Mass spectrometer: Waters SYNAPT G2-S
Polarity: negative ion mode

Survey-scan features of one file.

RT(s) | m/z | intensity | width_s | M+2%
314 | 365.027 | 5.5e2 | 6 | -
314 | 572.147 | 5.4e2 | 5 | -
314 | 243.161 | 4.8e2 | 5 | -
314 | 261.007 | 3.8e2 | 52 | -
314 | 382.103 | 3.1e2 | 14 | -
314 | 429.175 | 3.0e2 | 8 | -
315 | 200.129 | 8.8e2 | 5 | -
315 | 221.079 | 6.1e2 | 6 | -
315 | 581.144 | 5.9e2 | 5 | -
315 | 295.154 | 5.9e2 | 5 | -
315 | 157.087 | 5.1e2 | 5 | -
315 | 440.168 | 4.9e2 | 5 | -
315 | 240.044 | 3.8e2 | 8 | -
315 | 191.111 | 3.4e2 | 4 | -
316 | 391.198 | 1.9e3 | 6 | -
316 | 443.192 | 9.9e2 | 5 | -
316 | 320.154 | 9.1e2 | 5 | -
316 | 475.088 | 8.9e2 | 9 | -
316 | 254.857 | 6.3e2 | 16 | -
317 | 180.912 | 1.2e3 | 47 | -
317 | 232.995 | 4.7e2 | 21 | -
317 | 389.182 | 4.4e2 | 7 | -
317 | 411.168 | 4.4e2 | 8 | -
317 | 395.175 | 3.5e2 | 7 | -
318 | 284.150 | 4.5e3 | 6 | -
318 | 355.140 | 2.2e3 | 5 | -
318 | 373.187 | 1.2e3 | 7 | -
318 | 334.133 | 9.8e2 | 7 | -
318 | 116.928 | 5.6e2 | 66 | -
318 | 493.139 | 3.8e2 | 4 | -
318 | 399.166 | 3.6e2 | 6 | -
318 | 196.885 | 3.4e2 | 82 | -
319 | 383.044 | 1.5e3 | 28 | -
319 | 435.224 | 1.1e3 | 7 | -
319 | 270.135 | 9.7e2 | 8 | -
319 | 429.215 | 5.7e2 | 11 | -
319 | 509.041 | 4.4e2 | 26 | -
319 | 186.929 | 4.3e2 | 24 | -
319 | 130.966 | 4.3e2 | 25 | -
319 | 260.873 | 4.2e2 | 10 | -
319 | 152.918 | 3.8e2 | 20 | -
320 | 473.146 | 3.8e3 | 6 | 6
320 | 245.140 | 1.3e3 | 5 | -
320 | 256.156 | 1.1e3 | 6 | -
320 | 282.136 | 7.2e2 | 5 | -
320 | 299.186 | 3.3e2 | 6 | -
322 | 339.109 | 1.4e3 | 5 | -
322 | 459.223 | 8.0e2 | 8 | -
322 | 171.102 | 3.1e2 | 22 | -
323 | 266.140 | 2.6e3 | 7 | -
323 | 473.074 | 2.6e3 | 8 | -
323 | 263.129 | 1.2e3 | 7 | -
323 | 306.063 | 7.2e2 | 6 | -
323 | 286.040 | 3.7e2 | 9 | -
323 | 495.055 | 2.9e2 | 7 | -
323 | 571.037 | 2.9e2 | 5 | -
324 | 433.114 | 2.2e3 | 5 | -
324 | 297.041 | 1.3e3 | 8 | -
324 | 899.228 | 1.3e3 | 5 | -
324 | 585.029 | 1.2e3 | 5 | -
324 | 591.041 | 7.0e2 | 7 | -
324 | 259.098 | 4.5e2 | 10 | -
324 | 549.035 | 4.1e2 | 4 | -
324 | 395.030 | 3.4e2 | 25 | -
324 | 431.229 | 3.4e2 | 9 | -
324 | 571.047 | 3.3e2 | 6 | -
324 | 200.011 | 3.1e2 | 30 | -
325 | 471.092 | 4.7e3 | 6 | -
325 | 569.059 | 4.5e3 | 6 | -
325 | 921.209 | 9.0e2 | 4 | -
325 | 157.123 | 6.1e2 | 5 | -
325 | 323.078 | 5.9e2 | 5 | -
325 | 360.113 | 4.5e2 | 23 | -
325 | 487.065 | 4.4e2 | 7 | -
325 | 531.082 | 3.8e2 | 4 | -
325 | 689.007 | 3.5e2 | 6 | -
325 | 271.062 | 3.4e2 | 11 | -
327 | 191.144 | 7.5e2 | 4 | -
327 | 447.131 | 6.4e2 | 6 | -
327 | 357.120 | 4.5e2 | 3 | -
327 | 225.055 | 4.3e2 | 24 | -
328 | 201.113 | 3.8e3 | 6 | -
328 | 439.161 | 2.6e3 | 7 | -
328 | 267.124 | 6.7e2 | 13 | -
328 | 224.047 | 3.6e2 | 8 | -
328 | 223.040 | 2.9e2 | 7 | -
329 | 221.079 | 4.4e3 | 5 | -
329 | 473.146 | 3.4e3 | 6 | -
329 | 281.139 | 1.7e3 | 26 | -
329 | 319.047 | 1.6e3 | 5 | -
329 | 364.998 | 8.4e2 | 25 | -
329 | 283.049 | 6.3e2 | 7 | -
329 | 571.114 | 4.4e2 | 9 | -
330 | 175.025 | 1.4e3 | 6 | -
330 | 491.031 | 1.4e3 | 5 | -
330 | 113.024 | 1.2e3 | 5 | -
330 | 119.050 | 9.3e2 | 16 | -
330 | 401.147 | 6.7e2 | 7 | -
330 | 439.068 | 6.7e2 | 7 | -
330 | 369.119 | 6.2e2 | 8 | -
330 | 356.997 | 5.8e2 | 5 | -
330 | 285.171 | 5.6e2 | 7 | -
330 | 237.053 | 4.3e2 | 5 | -
330 | 211.097 | 3.6e2 | 5 | -
330 | 397.061 | 3.5e2 | 22 | -
330 | 423.170 | 3.2e2 | 5 | -
331 | 377.182 | 1.5e3 | 7 | -
331 | 527.085 | 9.8e2 | 5 | -
331 | 351.052 | 5.4e2 | 5 | -
331 | 272.150 | 5.3e2 | 7 | -
331 | 191.019 | 4.4e2 | 39 | -
331 | 289.167 | 3.0e2 | 9 | -
332 | 410.128 | 2.9e3 | 7 | -
332 | 273.171 | 5.7e2 | 4 | -
332 | 289.112 | 3.5e2 | 15 | -
332 | 295.157 | 3.0e2 | 10 | -
332 | 313.165 | 2.9e2 | 19 | -
334 | 243.124 | 1.4e3 | 10 | -
334 | 379.142 | 6.0e2 | 4 | -
334 | 350.997 | 4.2e2 | 8 | -
334 | 199.134 | 3.9e2 | 18 | -
334 | 577.253 | 3.4e2 | 7 | -
334 | 366.003 | 3.2e2 | 11 | -
334 | 530.080 | 3.0e2 | 6 | -
334 | 310.106 | 2.9e2 | 8 | -
335 | 199.007 | 2.8e3 | 29 | -
335 | 395.171 | 2.5e3 | 8 | -
335 | 174.956 | 9.4e2 | 45 | -
336 | 242.140 | 4.2e3 | 5 | -
336 | 459.094 | 1.5e3 | 4 | -
336 | 270.135 | 1.1e3 | 4 | -
336 | 287.107 | 9.5e2 | 17 | -
336 | 459.236 | 8.2e2 | 5 | -
336 | 411.169 | 6.8e2 | 4 | -
336 | 229.017 | 6.6e2 | 31 | -
336 | 362.089 | 6.5e2 | 4 | -
336 | 345.156 | 5.3e2 | 5 | -
336 | 259.098 | 4.8e2 | 5 | -
336 | 283.119 | 4.8e2 | 6 | -
336 | 421.079 | 4.6e2 | 4 | -
337 | 447.131 | 1.5e3 | 5 | -
337 | 116.035 | 1.3e3 | 5 | -
337 | 495.116 | 9.3e2 | 4 | -
337 | 505.135 | 5.5e2 | 6 | -
337 | 526.039 | 4.6e2 | 29 | -
337 | 248.899 | 2.9e2 | 9 | -
338 | 196.098 | 1.9e3 | 4 | -
338 | 397.149 | 1.8e3 | 4 | -
338 | 413.183 | 1.0e3 | 3 | -
338 | 477.141 | 7.9e2 | 4 | -
338 | 252.042 | 7.7e2 | 5 | -
338 | 453.176 | 5.3e2 | 4 | -
338 | 541.066 | 5.0e2 | 5 | -
338 | 301.072 | 4.5e2 | 6 | -
338 | 187.097 | 4.4e2 | 5 | -
338 | 577.120 | 3.4e2 | 31 | -
338 | 181.055 | 3.3e2 | 7 | -
339 | 267.066 | 1.7e3 | 5 | -
339 | 511.088 | 7.8e2 | 6 | -
339 | 387.204 | 5.4e2 | 11 | -
339 | 195.046 | 5.3e2 | 8 | -
339 | 405.073 | 4.2e2 | 28 | -
339 | 229.145 | 3.9e2 | 11 | -
339 | 365.090 | 2.9e2 | 9 | -
339 | 223.039 | 2.9e2 | 4 | -
340 | 245.140 | 3.0e3 | 5 | -
340 | 166.087 | 1.4e3 | 4 | -
340 | 415.189 | 1.2e3 | 8 | -
340 | 452.197 | 9.3e2 | 5 | -
340 | 299.187 | 7.9e2 | 6 | -
340 | 254.140 | 7.5e2 | 7 | -
340 | 445.076 | 6.7e2 | 7 | -
340 | 433.115 | 5.9e2 | 5 | -
340 | 405.177 | 5.8e2 | 29 | -
340 | 242.997 | 4.2e2 | 29 | -
340 | 336.008 | 4.0e2 | 18 | -
340 | 262.111 | 2.9e2 | 10 | -
341 | 547.078 | 3.5e3 | 5 | -
341 | 471.091 | 2.2e3 | 5 | -
341 | 273.078 | 2.0e3 | 8 | -
341 | 553.103 | 1.4e3 | 79 | -
341 | 393.124 | 1.2e3 | 5 | -
341 | 318.063 | 1.1e3 | 7 | -
341 | 280.120 | 1.0e3 | 7 | -
341 | 266.102 | 8.8e2 | 7 | -
341 | 569.059 | 6.8e2 | 6 | -
341 | 419.218 | 5.2e2 | 7 | -
341 | 401.147 | 5.1e2 | 7 | -
341 | 452.957 | 4.9e2 | 19 | -
341 | 514.075 | 3.4e2 | 34 | -
341 | 573.130 | 3.0e2 | 17 | -
342 | 358.133 | 4.3e3 | 13 | -
342 | 373.130 | 4.3e3 | 5 | -
342 | 221.079 | 4.2e3 | 5 | -
342 | 335.009 | 2.4e3 | 6 | -
342 | 507.152 | 1.9e3 | 5 | -
342 | 427.161 | 1.7e3 | 7 | -
342 | 557.135 | 1.7e3 | 20 | -
342 | 479.103 | 1.5e3 | 4 | -
342 | 354.990 | 1.0e3 | 10 | -
